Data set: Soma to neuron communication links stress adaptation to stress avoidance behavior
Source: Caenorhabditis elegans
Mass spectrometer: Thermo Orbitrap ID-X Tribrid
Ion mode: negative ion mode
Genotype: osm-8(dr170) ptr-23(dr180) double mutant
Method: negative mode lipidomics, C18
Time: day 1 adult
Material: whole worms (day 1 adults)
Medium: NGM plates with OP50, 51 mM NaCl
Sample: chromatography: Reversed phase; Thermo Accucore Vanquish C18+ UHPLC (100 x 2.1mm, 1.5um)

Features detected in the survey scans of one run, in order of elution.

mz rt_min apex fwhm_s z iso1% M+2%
812.6605 17.17 4.3e5 6 1 55 -
900.6681 17.17 2.1e5 11 1 50 -
752.5492 17.17 1.9e5 6 - - -
847.6897 17.17 1.5e5 9 - - -
698.5934 17.20 3.6e5 8 1 46 -
810.6008 17.20 3.4e5 8 1 72 -
906.8483 17.20 2.6e5 8 1 84 -
1396.1711 17.20 2.1e5 6 - - -
710.5933 17.20 2.0e5 6 - - -
726.5893 17.20 1.5e5 6 - - -
752.6398 17.20 1.4e5 8 - - -
638.5725 17.20 1.4e5 8 - - -
742.6209 17.20 1.1e5 12 - - -
254.2206 17.20 1.1e5 23 - - -
549.2915 17.20 9.5e4 78 - - -
416.0215 17.20 7.2e4 15 - - -
317.9767 17.20 6.8e4 27 - - -
972.7072 17.20 6.1e4 6 - - -
714.5878 17.22 3.4e5 6 1 32 -
752.6040 17.22 3.2e5 6 1 53 -
796.6297 17.22 3.1e5 12 1 67 -
740.6040 17.22 2.3e5 6 - - -
780.5653 17.22 2.3e5 8 - - -
665.5826 17.22 2.3e5 6 - - -
838.6763 17.22 1.8e5 6 1 48 -
706.6100 17.22 1.7e5 8 - - -
443.2471 17.22 1.7e5 6 - - -
711.5890 17.22 1.7e5 9 - - -
791.5365 17.22 1.6e5 6 - - -
878.8170 17.22 1.6e5 8 1 65 -
810.6456 17.22 1.1e5 8 - - -
411.3477 17.22 6.4e4 44 - - -
717.5670 17.25 4.3e5 9 - - -
313.0784 17.25 3.8e5 6 - - -
712.6090 17.25 1.5e5 8 - - -
882.7026 17.25 1.1e5 8 - - -
862.6524 17.25 1.1e5 6 - - -
475.2909 17.25 7.1e4 30 - - -
730.5472 17.28 2.2e5 15 1 44 -
705.5671 17.30 1.5e5 11 - - -
399.2749 17.30 5.8e4 59 - - -
814.5861 17.33 3.1e5 6 1 58 -
690.5803 17.33 3.0e5 6 - - -
941.6921 17.33 2.2e5 6 - - -
776.6401 17.33 1.9e5 6 - - -
271.1914 17.33 9.4e4 62 - - -
443.2648 17.33 6.8e4 136 - - -
399.1657 17.33 6.6e4 85 - - -
297.1706 17.33 5.8e4 56 - - -
441.2127 17.33 4.6e4 15 - - -
301.0928 17.33 4.6e4 26 - - -
392.2004 17.33 4.4e4 9 - - -
768.5924 17.35 3.1e5 9 1 62 -
708.6143 17.35 2.5e5 8 1 42 -
731.5961 17.35 1.8e5 6 - - -
741.6268 17.35 1.5e5 5 - - -
321.1554 17.35 9.9e4 174 - - -
389.2177 17.35 9.5e4 152 - - -
449.2389 17.35 8.4e4 152 - - -
744.6351 17.35 7.3e4 11 - - -
531.3173 17.35 7.2e4 27 - - -
519.2446 17.35 6.7e4 61 - - -
471.2233 17.35 6.4e4 58 - - -
339.1446 17.35 6.3e4 165 - - -
471.2597 17.35 6.1e4 58 - - -
487.2910 17.35 5.9e4 53 - - -
355.2123 17.35 5.7e4 59 - - -
535.3122 17.35 5.7e4 50 - - -
355.2487 17.35 5.5e4 32 - - -
463.2546 17.35 5.4e4 26 - - -
340.2934 17.35 5.1e4 14 - - -
367.2486 17.35 5.1e4 14 - - -
934.6977 17.38 3.8e5 8 1 56 -
680.5829 17.38 3.5e5 6 1 44 -
921.7273 17.38 2.4e5 8 - - -
507.2445 17.38 7.7e4 44 - - -
272.1220 17.38 7.5e4 23 - - -
311.1500 17.38 7.4e4 131 - - -
297.2070 17.38 7.3e4 24 - - -
383.2800 17.38 7.3e4 96 - - -
281.1394 17.38 7.2e4 102 - - -
393.2127 17.38 7.1e4 69 - - -
271.0823 17.38 6.3e4 133 - - -
371.2800 17.38 6.1e4 55 - - -
501.3067 17.38 5.8e4 26 - - -
309.1706 17.38 5.8e4 58 - - -
359.1344 17.38 5.7e4 27 - - -
383.2071 17.38 5.6e4 55 - - -
509.2603 17.38 5.6e4 23 - - -
369.2643 17.38 5.5e4 58 - - -
529.2651 17.38 5.2e4 18 - - -
505.2290 17.38 4.9e4 27 - - -
485.2390 17.38 4.9e4 26 - - -
346.1586 17.38 4.7e4 44 - - -
360.1742 17.38 4.5e4 24 - - -
826.5937 17.40 2.6e5 9 - - -
1000.7353 17.40 1.4e5 6 - - -
421.2076 17.40 1.1e5 166 - - -
399.2385 17.40 9.5e4 23 - - -
315.1085 17.40 6.5e4 59 - - -
385.2957 17.40 6.2e4 26 - - -
383.2436 17.40 6.1e4 47 - - -
325.1293 17.40 5.9e4 101 - - -
313.2019 17.40 5.9e4 58 - - -
441.2854 17.40 5.6e4 46 - - -
427.3063 17.40 5.5e4 26 - - -
353.2694 17.40 5.4e4 30 - - -
403.1607 17.40 5.3e4 117 - - -
299.2227 17.40 5.3e4 55 - - -
441.2490 17.40 5.0e4 27 - - -
431.2648 17.40 4.8e4 26 - - -
421.2441 17.40 4.8e4 29 - - -
413.2905 17.40 4.7e4 32 - - -
749.5870 17.43 1.7e5 5 - - -
407.1920 17.43 1.4e5 189 - - -
255.1600 17.43 6.9e4 58 - - -
533.2602 17.43 6.3e4 154 - - -
387.2385 17.43 5.8e4 27 - - -
425.3269 17.43 5.4e4 29 - - -
411.3114 17.43 5.0e4 23 - - -
429.1764 17.43 4.7e4 18 - - -
559.3122 17.43 4.7e4 23 - - -
341.1237 17.43 4.5e4 49 - - -
737.6296 17.45 3.6e5 8 1 52 -
971.7027 17.45 2.2e5 9 1 63 21
892.6757 17.45 8.1e4 8 - - -
357.2279 17.45 7.1e4 111 - - -
274.1377 17.45 6.2e4 32 - - -
316.1482 17.45 5.8e4 20 - - -
435.2597 17.45 5.6e4 24 - - -
432.2317 17.45 4.9e4 56 - - -
359.2436 17.45 4.7e4 23 - - -
385.1501 17.45 4.6e4 24 - - -
667.5516 17.48 3.9e5 11 1 49 13
880.6040 17.48 1.5e5 6 1 54 -
325.2383 17.48 8.0e4 169 - - -
301.2019 17.48 7.4e4 55 - - -
641.5360 17.48 5.0e4 8 - - -
305.1240 17.48 4.9e4 20 - - -
339.2538 17.48 4.7e4 56 - - -
257.2121 17.48 4.7e4 21 - - -
339.1810 17.48 4.5e4 24 - - -
757.6221 17.50 4.3e5 8 - - -
844.6862 17.50 3.2e5 5 - - -
760.5854 17.50 3.0e5 6 1 43 -
986.7116 17.50 1.6e5 9 1 63 -
291.1448 17.50 8.3e4 198 - - -
655.5070 17.50 5.9e4 8 - - -
411.2021 17.50 4.7e4 21 - - -
455.2283 17.50 4.5e4 9 - - -
759.5351 17.53 3.9e5 6 1 51 -
770.6062 17.55 3.8e5 9 1 51 -
730.5471 17.55 2.8e5 6 - - -
703.5284 17.55 1.0e5 6 - - -
789.5876 17.55 9.1e4 6 - - -
797.5786 17.58 1.6e5 6 - - -
673.5733 17.58 1.5e5 6 - - -
750.5857 17.58 1.2e5 6 - - -
759.6329 17.58 1.1e5 6 - - -
1003.7290 17.58 8.9e4 8 - - -
682.5260 17.58 8.7e4 9 - - -
807.5863 17.58 7.8e4 6 - - -
787.6322 17.60 1.5e5 6 - - -
908.5963 17.60 1.1e5 6 - - -
299.2590 17.60 6.5e4 216 - - -
888.6689 17.63 3.0e5 8 - - -
705.5672 17.63 2.1e5 9 1 51 -
704.5961 17.66 3.4e5 6 - - -
657.5784 17.66 3.0e5 6 1 48 -
782.6102 17.66 1.4e5 8 - - -
754.5650 17.66 1.1e5 6 - - -
769.6191 17.68 4.3e5 6 - - -
828.6017 17.68 3.1e5 8 1 55 -
868.6038 17.68 2.6e5 11 - - -
856.6874 17.68 2.4e5 6 1 56 -
790.6561 17.68 1.3e5 6 - - -
687.5571 17.68 1.1e5 6 - - -
988.7355 17.68 9.1e4 8 - - -
722.6302 17.68 7.8e4 21 1 72 -
889.6721 17.71 3.1e5 9 1 45 -
862.6529 17.71 1.6e5 6 - - -
253.1083 17.71 8.3e4 136 - - -
838.5932 17.73 1.8e5 9 1 49 -
491.2860 17.73 6.8e4 69 - - -
383.1708 17.73 6.6e4 81 - - -
341.2694 17.73 6.3e4 67 - - -
666.6412 17.76 2.6e5 6 - - -
752.6399 17.76 2.5e5 6 - - -
740.6412 17.76 1.7e5 6 - - -
890.8535 17.76 1.7e5 6 - - -
781.6385 17.76 7.2e4 6 - - -
559.3121 17.76 4.6e4 30 - - -
682.5986 17.78 4.2e5 6 1 42 -
782.6509 17.78 3.7e5 6 1 58 -
861.7053 17.78 3.3e5 9 1 85 -
313.0783 17.78 2.3e5 6 - - -
786.5530 17.78 2.1e5 8 - - -
649.5888 17.78 2.0e5 6 - - -
796.6666 17.78 1.8e5 8 1 53 -
712.6089 17.78 1.7e5 6 - - -
725.6065 17.78 1.1e5 9 - - -
726.6251 17.78 1.1e5 8 - - -
317.9766 17.78 9.5e4 149 - - -
764.6402 17.78 8.9e4 6 - - -
1307.2175 17.78 8.8e4 6 - - -
766.6177 17.78 6.7e4 8 - - -
429.2855 17.78 4.7e4 15 - - -
920.8638 17.81 1.4e5 6 - - -
858.6991 17.81 9.6e4 12 - - -
770.6511 17.81 7.3e4 6 - - -
289.0928 17.81 6.3e4 24 - - -
441.2126 17.81 5.6e4 35 - - -
455.2649 17.81 4.7e4 38 - - -
387.0259 17.81 4.5e4 14 - - -
918.7241 17.83 4.0e5 6 - - -
755.6398 17.83 1.3e5 11 - - -
696.5419 17.83 1.3e5 8 - - -
521.2602 17.83 5.9e4 59 - - -
818.5784 17.86 2.1e5 6 - - -
714.6248 17.86 2.0e5 5 - - -
489.2700 17.86 9.6e4 168 - - -
332.1430 17.86 6.0e4 23 - - -
280.2362 17.86 4.8e4 47 - - -
814.6771 17.88 4.1e5 6 1 44 -
842.6717 17.88 1.9e5 6 - - -
744.6353 17.88 1.7e5 6 - - -
936.7460 17.88 1.3e5 6 - - -
906.7315 17.88 9.8e4 14 - - -
347.1344 17.88 8.1e4 76 - - -
437.2389 17.88 6.4e4 21 - - -
955.7079 17.88 5.4e4 8 - - -
501.3068 17.88 4.9e4 26 - - -
968.7009 17.91 3.6e5 11 1 63 -
667.5515 17.91 3.1e5 9 1 44 -
889.6721 17.91 2.3e5 8 1 68 -
862.6531 17.91 1.7e5 6 - - -
620.5620 17.91 1.1e5 6 - - -
869.6076 17.91 1.1e5 8 - - -
840.6085 17.91 1.0e5 8 1 63 -
463.2183 17.91 7.5e4 154 - - -
397.2227 17.91 5.7e4 20 - - -
330.1639 17.91 5.7e4 99 - - -
591.3386 17.91 4.9e4 44 - - -
420.2319 17.91 4.5e4 20 - - -
687.5567 17.94 2.3e5 6 - - -
623.5726 17.94 8.5e4 53 - - -
355.2851 17.94 6.6e4 149 - - -
274.1376 17.94 5.2e4 20 - - -
812.6168 17.96 2.3e5 8 1 51 -
985.7189 17.96 2.1e5 9 1 69 -
902.6848 17.96 1.6e5 9 - - -
906.6910 17.96 9.6e4 6 - - -
1067.7231 17.96 5.1e4 6 - - -
316.1481 17.96 5.0e4 27 - - -
305.1241 17.96 4.5e4 35 - - -
437.4361 17.99 2.5e5 8 - - -
579.5720 17.99 1.6e5 6 - - -
719.5827 17.99 9.5e4 9 - - -
654.5789 17.99 8.2e4 6 - - -
432.9532 17.99 6.1e4 56 - - -
470.1876 17.99 5.3e4 12 - - -
341.9657 17.99 4.5e4 15 - - -
858.7020 18.01 2.7e5 6 1 48 -
1000.7272 18.01 1.8e5 6 - - -
774.6010 18.01 9.6e4 6 1 56 -
696.5960 18.01 7.8e4 6 - - -
314.0098 18.01 6.3e4 18 - - -
771.6376 18.04 1.3e5 6 - - -
743.5828 18.04 1.1e5 8 - - -
374.1898 18.04 5.6e4 58 - - -
935.7425 18.06 1.8e5 9 - - -
359.1345 18.06 5.2e4 23 - - -
551.2709 18.06 4.7e4 59 - - -
726.6246 18.09 1.6e5 8 - - -
289.9982 18.09 7.5e4 58 - - -
978.7514 18.09 6.8e4 6 - - -
270.2518 18.09 5.2e4 18 - - -
796.6667 18.11 2.6e5 6 - - -
353.1602 18.11 5.6e4 24 - - -
254.2205 18.11 5.2e4 40 - - -
563.3072 18.11 4.5e4 21 - - -
441.3218 18.11 4.5e4 20 - - -
289.0928 18.11 4.5e4 72 - - -
431.1920 18.14 1.1e5 160 - - -
481.2289 18.14 7.7e4 85 - - -
708.5863 18.14 6.6e4 8 - - -
325.2020 18.14 5.6e4 56 - - -
515.2495 18.14 5.5e4 21 - - -
487.2183 18.14 5.3e4 20 - - -
294.1791 18.14 5.1e4 20 - - -
413.2907 18.14 4.7e4 21 - - -
360.1742 18.14 4.6e4 18 - - -
531.2443 18.14 4.6e4 20 - - -
736.6457 18.16 3.5e5 8 1 51 -
768.5805 18.16 3.1e5 6 - - -
608.5973 18.16 3.0e5 5 - - -
644.5753 18.16 2.9e5 6 - - -
663.5568 18.16 2.5e5 6 - - -
719.6155 18.16 1.2e5 6 - - -
547.3122 18.16 6.3e4 24 - - -
353.2694 18.16 6.3e4 149 - - -
457.2802 18.16 6.1e4 21 - - -
355.2488 18.16 5.9e4 18 - - -
431.2647 18.16 4.5e4 24 - - -
882.6194 18.19 2.4e5 8 1 55 -
903.6876 18.19 1.3e5 6 - - -
334.1587 18.19 6.2e4 24 - - -
299.2015 18.19 5.8e4 21 - - -
894.3685 18.21 2.6e5 5 - - -
1028.7667 18.21 1.2e5 6 - - -
385.3140 18.21 4.5e4 50 - - -
290.1325 18.21 4.5e4 18 - - -
287.1863 18.24 9.1e4 212 - - -
443.2284 18.24 7.5e4 85 - - -
385.1501 18.24 5.2e4 117 - - -
906.8486 18.27 3.1e5 6 1 74 -
457.2077 18.27 1.0e5 20 - - -
427.1970 18.27 7.6e4 94 - - -
309.2798 18.27 7.4e4 29 - - -
435.2596 18.27 6.8e4 23 - - -
295.2278 18.27 6.7e4 47 - - -
505.2288 18.27 6.1e4 81 - - -
376.1692 18.27 5.0e4 59 - - -
726.6242 18.29 3.6e5 6 1 46 -
742.6200 18.29 2.8e5 6 1 53 -
780.5816 18.29 2.6e5 6 1 65 -
932.7399 18.29 2.6e5 6 - - -
620.5976 18.29 2.4e5 6 - - -
739.6201 18.29 2.1e5 8 - - -
693.6139 18.29 2.1e5 6 - - -
874.6340 18.29 2.0e5 6 - - -
740.6407 18.29 1.9e5 5 - - -
738.6244 18.29 1.8e5 6 - - -
780.6718 18.29 1.4e5 6 - - -
808.6665 18.29 1.4e5 6 - - -
656.5756 18.29 1.3e5 6 - - -
866.7077 18.29 1.3e5 6 - - -
875.7204 18.29 1.1e5 6 - - -
477.2702 18.29 1.1e5 175 - - -
335.1710 18.29 1.0e5 11 - - -
547.2757 18.29 9.4e4 12 - - -
257.1756 18.29 8.2e4 214 - - -
475.2909 18.29 7.6e4 61 - - -
311.2591 18.29 7.2e4 136 - - -
385.2593 18.29 7.0e4 136 - - -
369.1552 18.29 7.0e4 110 - - -
416.0218 18.29 6.6e4 35 - - -
391.2336 18.29 6.4e4 23 - - -
375.2385 18.29 6.3e4 69 - - -
419.2647 18.32 7.4e4 91 - - -
383.2435 18.32 6.8e4 27 - - -
339.1810 18.32 6.2e4 87 - - -
273.1707 18.32 6.0e4 58 - - -
447.2598 18.32 5.8e4 59 - - -
768.6720 18.32 5.2e4 8 - - -
452.1771 18.32 5.0e4 49 - - -
418.2160 18.32 4.9e4 12 - - -
462.2424 18.32 4.9e4 114 - - -
824.6606 18.34 3.8e5 11 1 53 22
781.6559 18.34 3.4e5 6 1 62 -
758.5785 18.34 1.2e5 14 1 57 -
786.6457 18.34 7.8e4 6 - - -
804.6713 18.37 2.8e5 6 - - -
840.6908 18.37 2.7e5 9 - - -
982.7163 18.37 2.4e5 6 1 66 -
796.6285 18.37 1.6e5 8 - - -
766.6624 18.37 1.3e5 8 - - -
641.5725 18.37 5.6e4 6 - - -
887.7213 18.39 3.4e5 9 1 54 18
689.5715 18.39 1.9e5 5 - - -
374.1898 18.39 5.6e4 111 - - -
969.7245 18.39 5.3e4 8 - - -
826.6320 18.42 1.9e5 11 1 54 -
708.6145 18.42 1.8e5 6 1 45 -
803.6410 18.42 8.4e4 9 - - -
758.4706 18.42 6.7e4 12 2 119 -
932.7402 18.44 2.8e5 6 - - -
966.7519 18.44 1.2e5 12 1 52 -
1016.7683 18.44 7.4e4 11 - - -
1014.7492 18.44 6.3e4 14 - - -
940.7369 18.47 4.7e4 9 - - -
712.6463 18.52 3.7e5 6 - - -
771.4781 18.52 3.3e5 8 2 85 -
329.1968 18.52 8.8e4 84 - - -
341.2330 18.52 7.6e4 152 - - -
517.3017 18.52 7.0e4 20 - - -
255.1600 18.52 6.8e4 148 - - -
992.7677 18.52 6.2e4 18 1 62 -
359.1345 18.52 6.1e4 108 - - -
325.2019 18.52 5.0e4 135 - - -
501.2338 18.52 4.8e4 20 - - -
413.2906 18.52 4.7e4 21 - - -
355.2123 18.52 4.7e4 128 - - -
575.3072 18.52 4.7e4 78 - - -
427.2334 18.52 4.5e4 119 - - -
263.9498 18.52 4.5e4 8 - - -
876.6474 18.54 2.8e5 6 1 52 -
740.6410 18.54 1.1e5 6 - - -
317.1968 18.54 1.0e5 107 - - -
341.1966 18.54 9.1e4 125 - - -
